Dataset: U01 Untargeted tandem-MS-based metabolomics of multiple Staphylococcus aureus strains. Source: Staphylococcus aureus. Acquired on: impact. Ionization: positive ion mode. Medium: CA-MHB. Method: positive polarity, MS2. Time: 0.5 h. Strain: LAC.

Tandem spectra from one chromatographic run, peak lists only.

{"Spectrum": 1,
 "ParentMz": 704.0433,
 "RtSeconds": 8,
 "peakList": {"140.0652": 5, "176.0673": 5, "276.9093": 6, "295.9986": 5, "602.0285": 9, "607.0302": 5, "622.0498": 5, "644.0114": 100, "645.0214": 21, "660.0039": 5}}

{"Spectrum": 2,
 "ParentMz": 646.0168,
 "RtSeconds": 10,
 "peakList": {"139.0380": 5, "625.1021": 5, "643.9592": 12, "644.0091": 100, "646.0187": 5}}

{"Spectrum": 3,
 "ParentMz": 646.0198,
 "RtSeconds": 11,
 "peakList": {"176.0794": 9, "298.9359": 6, "380.8460": 6, "392.9930": 8, "485.1355": 5, "528.7662": 5, "551.9305": 6, "555.0375": 5, "643.9535": 9, "644.0131": 100}}

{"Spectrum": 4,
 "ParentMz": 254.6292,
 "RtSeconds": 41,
 "peakList": {"82.0524": 4, "84.0463": 11, "84.0654": 4, "86.0933": 8, "93.0446": 10, "95.0601": 5, "98.0607": 5, "110.0697": 93, "110.1013": 5, "110.1245": 3, "111.0730": 16, "118.0688": 3, "120.0717": 3, "123.0657": 3, "125.0698": 4, "140.0017": 4, "143.1162": 9, "151.0388": 3, "156.0801": 4, "164.0407": 3, "167.1199": 27, "168.1212": 9, "178.1343": 3, "181.1044": 4, "182.1028": 5, "194.1287": 4, "195.1127": 100, "196.1137": 11, "204.1477": 3, "208.1234": 3, "209.1010": 7, "227.1138": 13, "234.1208": 4, "235.1570": 3, "244.1672": 3, "252.1538": 3}}

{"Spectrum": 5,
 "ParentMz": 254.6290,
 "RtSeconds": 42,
 "peakList": {"83.0588": 8, "84.0394": 3, "84.0804": 4, "86.0978": 3, "93.0447": 13, "96.0470": 4, "110.0708": 100, "110.9044": 3, "111.0713": 8, "112.0843": 3, "122.0669": 3, "125.0703": 5, "131.0871": 4, "136.0695": 3, "137.0916": 3, "140.9846": 3, "141.0617": 6, "147.0766": 3, "148.0501": 6, "149.0784": 3, "156.0731": 7, "156.1000": 4, "167.1194": 14, "168.1199": 3, "173.1015": 5, "179.1367": 5, "181.1115": 5, "184.1469": 4, "195.1114": 56, "200.0552": 3, "202.0949": 3, "209.1042": 7, "227.1125": 14, "228.1089": 5, "234.1183": 4, "251.1607": 3}}

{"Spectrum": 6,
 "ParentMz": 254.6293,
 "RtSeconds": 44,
 "peakList": {"83.0582": 7, "84.0745": 7, "86.0943": 5, "93.0447": 8, "95.0819": 4, "97.0522": 5, "98.0533": 7, "110.0705": 70, "111.0752": 18, "123.0725": 5, "123.0918": 6, "125.0711": 14, "126.0201": 4, "129.0990": 7, "130.0534": 7, "136.0592": 6, "136.0852": 6, "152.1414": 5, "153.1013": 5, "155.0766": 6, "167.1165": 14, "168.1230": 6, "179.1383": 5, "183.1517": 5, "184.0732": 5, "193.0923": 6, "193.1286": 5, "195.1115": 100, "195.1567": 4, "196.1125": 11, "209.1112": 5, "210.1023": 6, "216.1516": 6, "227.1112": 16, "238.1026": 4, "251.1361": 4}}

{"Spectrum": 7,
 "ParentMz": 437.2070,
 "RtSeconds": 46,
 "peakList": {"86.0963": 5, "102.0489": 3, "110.0703": 44, "111.0668": 2, "120.0797": 4, "130.0512": 3, "130.0845": 3, "136.0753": 68, "137.0791": 9, "143.1188": 3, "148.0612": 2, "156.0760": 66, "157.0772": 5, "185.0901": 7, "187.1445": 3, "203.1022": 100, "204.1068": 6, "207.1118": 20, "208.1132": 2, "213.1266": 4, "221.1024": 3, "223.1518": 2, "251.1452": 2, "254.1480": 3, "269.1592": 2, "391.2066": 7, "419.2013": 3, "420.2041": 2}}

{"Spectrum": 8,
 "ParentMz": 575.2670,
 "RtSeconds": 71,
 "peakList": {"129.0647": 11, "133.0607": 37, "171.0754": 4, "182.0427": 6, "197.1274": 12, "198.0869": 13, "199.0731": 5, "199.1059": 6, "203.1377": 5, "215.1381": 18, "216.0972": 17, "217.1302": 3, "225.1225": 9, "226.0812": 6, "227.1007": 7, "241.0833": 7, "243.1320": 10, "244.0932": 100, "245.0947": 9, "258.1060": 4, "310.1053": 6, "314.1705": 4, "328.1150": 8, "331.1604": 3, "332.1793": 3, "345.1409": 5, "355.1235": 4, "356.1096": 15, "373.1347": 54, "374.1388": 9, "428.2124": 6, "441.1955": 4, "458.2258": 4, "469.1931": 3, "486.2197": 11, "487.2161": 3}}

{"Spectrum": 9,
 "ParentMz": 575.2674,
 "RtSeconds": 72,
 "peakList": {"129.0647": 8, "133.0595": 43, "147.0755": 5, "171.0764": 3, "182.0431": 4, "197.1285": 10, "198.0868": 15, "199.0719": 6, "203.1366": 4, "215.1385": 18, "216.0973": 17, "217.1336": 5, "225.1237": 7, "226.0796": 5, "227.0671": 3, "227.1015": 8, "241.0829": 9, "243.1316": 8, "244.0921": 100, "245.0957": 10, "245.1294": 3, "258.1070": 6, "310.1037": 6, "314.1701": 6, "327.1283": 4, "328.1154": 9, "332.1768": 4, "345.1407": 8, "355.1261": 4, "356.1082": 13, "373.1350": 53, "374.1367": 11, "428.2143": 7, "441.1991": 3, "469.1942": 4, "486.2211": 10}}

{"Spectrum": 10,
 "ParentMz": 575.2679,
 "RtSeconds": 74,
 "peakList": {"120.0790": 5, "129.0652": 13, "133.0607": 58, "171.0761": 5, "182.0420": 5, "197.1285": 11, "198.0874": 10, "199.0724": 5, "199.1042": 6, "215.1391": 19, "216.0971": 15, "217.0814": 6, "217.1329": 11, "225.1233": 9, "226.0829": 5, "226.1236": 8, "227.0649": 4, "241.0801": 9, "243.1340": 11, "244.0925": 100, "245.0946": 13, "245.1307": 5, "258.1059": 7, "259.0900": 5, "274.1389": 5, "328.1161": 9, "331.1601": 8, "332.1821": 5, "345.1426": 9, "355.1241": 7, "356.1064": 13, "373.1367": 55, "374.1409": 9, "428.2116": 14, "458.2257": 6, "486.2196": 9}}

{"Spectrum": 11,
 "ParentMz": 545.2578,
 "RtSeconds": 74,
 "peakList": {"86.0946": 3, "119.0810": 4, "129.1012": 4, "133.0599": 5, "144.0657": 4, "147.0781": 2, "157.0578": 5, "175.0695": 4, "185.0930": 3, "187.1071": 6, "189.1189": 3, "195.0759": 4, "199.1095": 8, "201.1180": 3, "203.0683": 14, "203.1024": 8, "211.1075": 3, "211.1317": 3, "213.0865": 20, "215.1374": 19, "216.1430": 3, "217.1156": 3, "227.1019": 7, "229.1155": 3, "230.1139": 100, "231.1145": 12, "235.0936": 2, "241.0879": 2, "244.1277": 11, "245.0823": 2, "296.1270": 2, "316.1850": 3, "331.1587": 3, "332.1428": 6, "344.1778": 7, "345.1841": 2}}

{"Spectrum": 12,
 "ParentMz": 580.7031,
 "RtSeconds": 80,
 "peakList": {"102.0543": 5, "129.1000": 8, "130.0477": 25, "147.0754": 19, "153.0645": 6, "156.1009": 8, "171.0766": 5, "181.0631": 8, "185.0538": 6, "199.0727": 10, "201.1240": 100, "202.1242": 8, "209.0554": 5, "211.1429": 5, "227.0623": 5, "229.1199": 9, "231.1002": 5, "238.0836": 5, "240.1338": 7, "244.0936": 8, "245.0781": 17, "254.1126": 6, "256.0898": 7, "259.1091": 6, "262.1021": 23, "264.0956": 8, "282.1046": 8, "286.1068": 6, "286.1369": 7, "300.1191": 5, "310.1021": 5, "330.2033": 5, "343.1228": 5, "373.1341": 5, "408.1533": 6, "444.1509": 7}}
